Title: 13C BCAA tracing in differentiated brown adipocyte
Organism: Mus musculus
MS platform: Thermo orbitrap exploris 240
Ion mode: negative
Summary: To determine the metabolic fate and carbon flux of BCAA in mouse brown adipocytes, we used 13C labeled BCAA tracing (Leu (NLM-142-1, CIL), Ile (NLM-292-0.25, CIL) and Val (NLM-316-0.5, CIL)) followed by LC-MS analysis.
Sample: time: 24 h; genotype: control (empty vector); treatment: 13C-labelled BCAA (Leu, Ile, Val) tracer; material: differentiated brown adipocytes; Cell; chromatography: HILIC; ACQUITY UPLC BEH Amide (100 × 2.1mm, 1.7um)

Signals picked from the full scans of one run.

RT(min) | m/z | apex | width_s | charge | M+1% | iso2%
3.29 | 144.870 | 3.7e5 | 9 | - | - | -
3.29 | 367.045 | 3.5e5 | 6 | - | - | -
3.29 | 202.057 | 2.3e5 | 7 | - | - | -
3.29 | 202.089 | 2.1e5 | 10 | - | - | -
3.29 | 163.840 | 2.1e5 | 12 | - | - | -
3.29 | 369.061 | 2.0e5 | 7 | - | - | -
3.29 | 114.995 | 1.6e5 | 10 | - | - | -
3.29 | 98.967 | 1.2e5 | 12 | - | - | -
3.29 | 228.010 | 1.0e5 | 12 | - | - | -
3.29 | 202.061 | 7.9e4 | 7 | - | - | -
3.29 | 197.039 | 7.7e4 | 8 | - | - | -
3.29 | 162.842 | 7.5e4 | 17 | - | - | -
3.30 | 155.911 | 4.5e5 | 11 | - | - | -
3.30 | 116.004 | 4.2e5 | 14 | - | - | -
3.30 | 169.834 | 3.8e5 | 15 | - | - | -
3.30 | 157.908 | 3.0e5 | 12 | - | - | -
3.30 | 118.001 | 2.8e5 | 12 | - | - | -
3.30 | 303.084 | 2.6e5 | 8 | - | - | -
3.30 | 97.965 | 1.9e5 | 16 | - | - | -
3.30 | 171.004 | 1.7e5 | 13 | - | - | -
3.30 | 171.832 | 1.5e5 | 12 | - | - | -
3.30 | 279.058 | 1.2e5 | 6 | - | - | -
3.30 | 200.932 | 1.0e5 | 10 | - | - | -
3.32 | 72.943 | 8.7e5 | 7 | - | - | -
3.32 | 203.086 | 2.4e5 | 8 | - | - | -
3.32 | 128.892 | 2.3e5 | 19 | - | - | -
3.32 | 224.008 | 1.8e5 | 12 | - | - | -
3.32 | 169.007 | 1.7e5 | 14 | - | - | -
3.32 | 281.026 | 1.6e5 | 7 | - | - | -
3.32 | 222.010 | 1.5e5 | 10 | - | - | -
3.32 | 217.129 | 1.3e5 | 8 | - | - | -
3.32 | 287.091 | 1.3e5 | 10 | - | - | -
3.32 | 358.127 | 1.2e5 | 12 | - | - | -
3.32 | 176.058 | 9.4e4 | 8 | - | - | -
3.33 | 140.976 | 1.1e6 | 4 | - | - | -
3.33 | 509.289 | 7.8e5 | 3 | - | - | -
3.33 | 341.073 | 2.2e5 | 5 | - | - | -
3.33 | 343.070 | 8.3e4 | 8 | - | - | -
3.35 | 280.037 | 4.7e5 | 7 | - | - | -
3.35 | 203.074 | 3.4e5 | 9 | - | - | -
3.35 | 130.889 | 1.8e5 | 23 | - | - | -
3.35 | 282.034 | 1.4e5 | 8 | - | - | -
3.35 | 294.050 | 9.8e4 | 7 | - | - | -
3.35 | 704.677 | 8.4e4 | 7 | - | - | -
3.36 | 100.004 | 9.5e5 | 9 | - | - | -
3.36 | 190.037 | 3.8e5 | 3 | - | - | -
3.36 | 281.028 | 2.0e5 | 5 | - | - | -
3.36 | 250.977 | 1.7e5 | 16 | - | - | -
3.36 | 91.967 | 1.1e5 | 21 | - | - | -
3.36 | 226.005 | 1.0e5 | 9 | - | - | -
3.36 | 848.015 | 9.4e4 | 6 | - | - | -
3.36 | 296.127 | 9.0e4 | 5 | - | - | -
3.36 | 132.886 | 8.2e4 | 11 | - | - | -
3.36 | 127.015 | 8.2e4 | 9 | - | - | -
3.36 | 490.490 | 8.1e4 | 12 | - | - | -
3.36 | 291.076 | 7.7e4 | 6 | - | - | -
3.37 | 225.098 | 7.7e5 | 11 | 1 | 11 | -
3.37 | 248.979 | 2.5e5 | 13 | - | - | -
3.37 | 328.485 | 2.4e5 | 20 | - | - | -
3.37 | 203.086 | 2.3e5 | 10 | - | - | -
3.37 | 303.980 | 1.9e5 | 19 | - | - | -
3.37 | 695.999 | 1.8e5 | 22 | - | - | -
3.37 | 355.984 | 1.7e5 | 17 | - | - | -
3.37 | 517.990 | 1.4e5 | 7 | - | - | -
3.37 | 464.986 | 1.3e5 | 21 | 1 | 32 | -
3.37 | 357.981 | 1.1e5 | 10 | - | - | -
3.37 | 460.993 | 1.1e5 | 14 | - | - | -
3.37 | 803.337 | 9.8e4 | 5 | - | - | -
3.37 | 461.991 | 8.4e4 | 16 | - | - | -
3.37 | 802.672 | 7.9e4 | 22 | - | - | -
3.39 | 193.979 | 9.6e5 | 22 | - | - | -
3.39 | 370.108 | 3.3e5 | 3 | - | - | -
3.39 | 229.135 | 2.7e5 | 3 | - | - | -
3.39 | 694.002 | 1.9e5 | 20 | - | - | -
3.39 | 356.982 | 1.8e5 | 17 | - | - | -
3.39 | 462.989 | 1.6e5 | 22 | - | - | -
3.39 | 354.985 | 1.5e5 | 18 | - | - | -
3.39 | 327.486 | 1.3e5 | 20 | - | - | -
3.39 | 246.982 | 1.3e5 | 17 | - | - | -
3.39 | 463.988 | 1.1e5 | 10 | - | - | -
3.39 | 407.989 | 1.0e5 | 12 | - | - | -
3.39 | 551.182 | 1.0e5 | 8 | - | - | -
3.39 | 166.080 | 1.0e5 | 8 | - | - | -
3.39 | 801.341 | 9.3e4 | 14 | - | - | -
3.39 | 347.081 | 8.2e4 | 4 | - | - | -
3.39 | 706.010 | 7.8e4 | 9 | - | - | -
3.39 | 488.492 | 7.7e4 | 20 | - | - | -
3.39 | 487.306 | 7.5e4 | 16 | - | - | -
3.40 | 329.483 | 2.8e5 | 21 | - | - | -
3.40 | 836.010 | 2.6e5 | 20 | - | - | -
3.40 | 836.676 | 2.0e5 | 23 | - | - | -
3.40 | 200.098 | 2.0e5 | 3 | - | - | -
3.40 | 837.341 | 1.9e5 | 21 | - | - | -
3.40 | 694.668 | 1.9e5 | 22 | 1 | 25 | 75
3.40 | 838.673 | 1.8e5 | 20 | - | - | -
3.40 | 500.322 | 1.3e5 | 20 | - | - | -
3.40 | 202.094 | 1.2e5 | 3 | - | - | -
3.40 | 496.994 | 1.2e5 | 18 | - | - | -
3.40 | 834.013 | 7.6e4 | 14 | - | - | -
3.42 | 208.935 | 3.3e5 | 18 | - | - | -
